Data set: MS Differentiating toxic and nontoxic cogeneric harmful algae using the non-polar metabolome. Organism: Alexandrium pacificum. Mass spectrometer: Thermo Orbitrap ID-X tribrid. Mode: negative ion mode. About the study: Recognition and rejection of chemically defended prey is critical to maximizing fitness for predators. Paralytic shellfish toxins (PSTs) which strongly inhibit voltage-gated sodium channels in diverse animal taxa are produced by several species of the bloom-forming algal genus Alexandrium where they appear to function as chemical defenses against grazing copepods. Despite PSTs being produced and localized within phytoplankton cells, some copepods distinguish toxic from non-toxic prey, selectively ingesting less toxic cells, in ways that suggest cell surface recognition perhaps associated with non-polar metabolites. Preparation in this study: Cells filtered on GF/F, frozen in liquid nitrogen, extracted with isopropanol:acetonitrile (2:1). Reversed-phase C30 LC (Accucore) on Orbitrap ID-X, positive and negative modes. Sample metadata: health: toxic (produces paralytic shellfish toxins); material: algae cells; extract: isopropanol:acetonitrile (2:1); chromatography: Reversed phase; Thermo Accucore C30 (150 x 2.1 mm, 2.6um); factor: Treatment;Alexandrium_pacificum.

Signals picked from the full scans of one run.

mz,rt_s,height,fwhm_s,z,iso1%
669.494,139,2.5e5,6,-,-
651.411,139,2.5e5,7,-,-
437.268,139,2.4e5,3,-,-
887.483,139,2.3e5,6,-,-
637.306,139,2.3e5,5,-,-
329.270,139,2.3e5,7,-,-
723.505,139,2.2e5,7,-,-
744.400,139,2.1e5,4,-,-
613.468,139,2.1e5,10,-,-
739.500,139,2.0e5,19,-,-
299.099,139,2.0e5,22,-,-
328.127,139,1.8e5,3,-,-
693.379,139,1.8e5,8,-,-
624.456,139,1.7e5,8,-,-
643.421,139,9.5e5,3,1,45
962.932,139,7.1e5,4,-,-
437.258,139,7.1e5,3,-,-
421.309,139,5.9e5,3,-,-
465.336,139,4.4e5,3,-,-
793.412,139,4.3e5,7,1,48
593.442,139,4.2e5,15,-,-
453.290,139,3.8e5,2,-,-
845.425,139,3.8e5,4,1,38
630.383,139,3.6e5,3,-,-
428.159,139,3.6e5,4,-,-
819.469,139,3.6e5,9,-,-
733.392,139,3.4e5,3,-,-
714.463,139,3.1e5,4,-,-
878.519,139,3.0e5,5,-,-
908.513,139,2.8e5,9,-,-
895.554,139,2.8e5,5,1,63
658.330,139,2.7e5,4,-,-
913.938,139,2.6e5,8,-,-
484.373,139,2.1e5,7,-,-
717.379,139,1.9e5,6,-,-
625.395,139,1.8e5,6,-,-
521.290,139,1.7e5,4,-,-
713.521,139,1.6e5,7,-,-
512.360,139,1.6e5,3,-,-
866.482,140,9.8e5,3,1,33
877.499,140,8.2e5,3,1,59
591.357,140,8.0e5,3,-,-
619.361,140,7.8e5,3,1,30
625.468,140,5.7e5,14,1,49
231.932,140,5.1e5,9,-,-
751.443,140,4.2e5,15,-,-
767.462,140,3.9e5,3,-,-
717.425,140,3.6e5,6,1,59
867.485,140,3.5e5,3,-,-
847.486,140,2.6e5,4,-,-
1465.970,140,2.0e5,9,-,-
919.510,140,2.0e5,3,-,-
823.446,140,1.5e5,3,-,-
817.412,141,7.1e5,5,-,-
657.404,141,5.7e5,4,-,-
779.462,141,5.3e5,6,1,47
777.446,141,5.1e5,3,1,50
168.836,141,3.3e5,2,-,-
795.457,141,2.9e5,3,-,-
961.532,141,2.7e5,3,-,-
931.471,141,2.6e5,3,-,-
719.438,141,2.0e5,8,-,-
819.410,141,2.0e5,4,-,-
651.339,141,1.9e5,2,-,-
170.833,141,5.6e5,3,-,-
954.632,141,4.2e5,3,1,65
667.421,141,3.8e5,3,1,47
353.142,141,2.4e5,2,-,-
795.410,141,1.8e5,2,-,-
609.400,141,1.8e5,3,-,-
892.580,141,1.6e5,4,-,-
515.324,142,2.3e5,2,-,-
377.268,142,8.0e5,4,-,-
895.544,142,5.2e5,11,-,-
837.548,142,3.3e5,6,-,-
857.582,142,2.7e5,7,-,-
403.267,142,2.5e5,3,-,-
497.349,143,8.1e5,3,-,-
713.463,143,6.3e5,3,-,-
905.494,143,3.0e5,4,-,-
899.461,143,3.0e5,6,-,-
620.357,143,2.9e5,4,-,-
700.446,143,2.6e5,3,-,-
861.420,143,2.5e5,6,-,-
567.390,143,2.4e5,7,-,-
443.302,143,1.0e6,3,-,-
765.446,143,9.0e5,3,-,-
469.354,143,8.3e5,5,-,-
527.433,143,8.3e5,7,-,-
669.377,143,8.1e5,6,-,-
583.457,143,7.9e5,8,-,-
482.394,143,6.5e5,6,-,-
430.195,143,6.2e5,4,1,36
421.275,143,6.0e5,3,-,-
465.336,143,4.8e5,3,-,-
645.377,143,4.7e5,2,-,-
753.459,143,4.4e5,15,-,-
651.484,143,4.4e5,7,-,-
927.493,143,4.2e5,9,-,-
655.479,143,4.1e5,6,-,-
565.410,143,4.0e5,4,-,-
651.351,143,3.9e5,3,-,-
669.437,143,3.9e5,4,-,-
327.290,143,3.2e5,4,-,-
607.385,143,3.2e5,4,-,-
341.269,143,2.8e5,4,-,-
765.552,143,2.7e5,3,-,-
719.395,143,2.7e5,4,-,-
721.453,143,2.7e5,8,-,-
793.441,143,2.5e5,4,-,-
555.353,143,2.5e5,4,-,-
941.471,143,2.2e5,3,-,-
894.541,144,9.9e5,10,-,-
493.391,144,9.2e5,4,1,39
455.411,144,8.6e5,5,-,-
598.328,144,8.0e5,3,-,-
537.417,144,7.5e5,6,1,38
509.362,144,7.5e5,3,-,-
757.420,144,6.8e5,3,1,55
881.449,144,6.8e5,3,1,52
842.491,144,6.6e5,4,1,55
665.500,144,5.6e5,6,1,43
541.449,144,5.5e5,7,-,-
513.417,144,5.5e5,6,1,38
687.393,144,5.4e5,5,-,-
618.377,144,5.1e5,3,-,-
463.380,144,4.5e5,4,-,-
577.447,144,4.0e5,6,-,-
761.461,144,3.9e5,2,-,-
621.473,144,3.9e5,12,-,-
826.532,144,3.7e5,4,-,-
786.428,144,3.6e5,2,-,-
549.417,144,3.6e5,4,-,-
645.335,144,3.5e5,2,-,-
767.441,144,3.3e5,8,-,-
899.549,144,2.9e5,4,-,-
1021.565,144,2.9e5,11,-,-
625.432,144,2.8e5,11,-,-
711.505,144,2.5e5,14,-,-
663.484,144,2.5e5,13,-,-
255.233,144,2.4e5,2,-,-
570.445,144,2.3e5,6,-,-
707.510,144,2.2e5,19,-,-
775.478,144,2.1e5,9,-,-
805.488,144,9.6e5,3,1,40
539.433,144,8.6e5,6,1,45
353.306,144,8.5e5,3,-,-
857.506,144,7.8e5,6,1,52
759.451,144,7.1e5,4,1,36
329.249,144,6.9e5,2,-,-
497.386,144,6.8e5,6,-,-
639.484,144,6.7e5,8,1,43
856.579,144,5.9e5,5,-,-
481.300,144,5.8e5,4,-,-
469.318,144,5.8e5,3,-,-
173.436,144,5.5e5,5,-,-
607.458,144,5.4e5,5,-,-
675.425,144,5.3e5,3,2,118
853.543,144,5.2e5,4,1,65
787.427,144,4.6e5,3,-,-
553.389,144,4.5e5,3,-,-
907.509,144,4.5e5,4,-,-
427.201,144,4.5e5,4,-,-
521.422,144,4.4e5,7,1,49
585.364,144,4.3e5,3,-,-
820.498,144,3.9e5,2,-,-
591.463,144,3.8e5,6,-,-
709.526,144,3.7e5,7,-,-
751.537,144,3.1e5,6,-,-
355.321,144,3.1e5,2,-,-
771.469,144,3.0e5,8,-,-
669.495,144,2.8e5,7,-,-
696.513,144,2.5e5,7,-,-
753.552,144,2.3e5,17,-,-
441.359,145,9.7e5,6,1,34
669.354,145,9.4e5,3,1,46
869.473,145,8.9e5,5,1,55
507.407,145,7.9e5,7,1,33
399.312,145,7.7e5,3,-,-
787.477,145,6.7e5,5,-,-
742.430,145,6.7e5,3,-,-
397.296,145,6.6e5,4,-,-
397.369,145,6.5e5,3,-,-
607.361,145,6.4e5,3,-,-
579.463,145,6.3e5,17,-,-
743.396,145,6.0e5,5,1,48
911.548,145,5.7e5,7,1,46
637.468,145,5.7e5,14,-,-
855.490,145,5.7e5,7,1,68
893.538,145,5.6e5,3,-,-
173.435,145,5.2e5,10,-,-
701.427,145,5.1e5,5,-,-
784.427,145,5.1e5,3,-,-
687.337,145,5.0e5,3,-,-
561.319,145,4.7e5,3,-,-
599.395,145,4.6e5,2,-,-
623.453,145,4.5e5,14,-,-
683.510,145,4.3e5,6,-,-
562.351,145,4.2e5,3,-,-
499.365,145,4.1e5,4,-,-
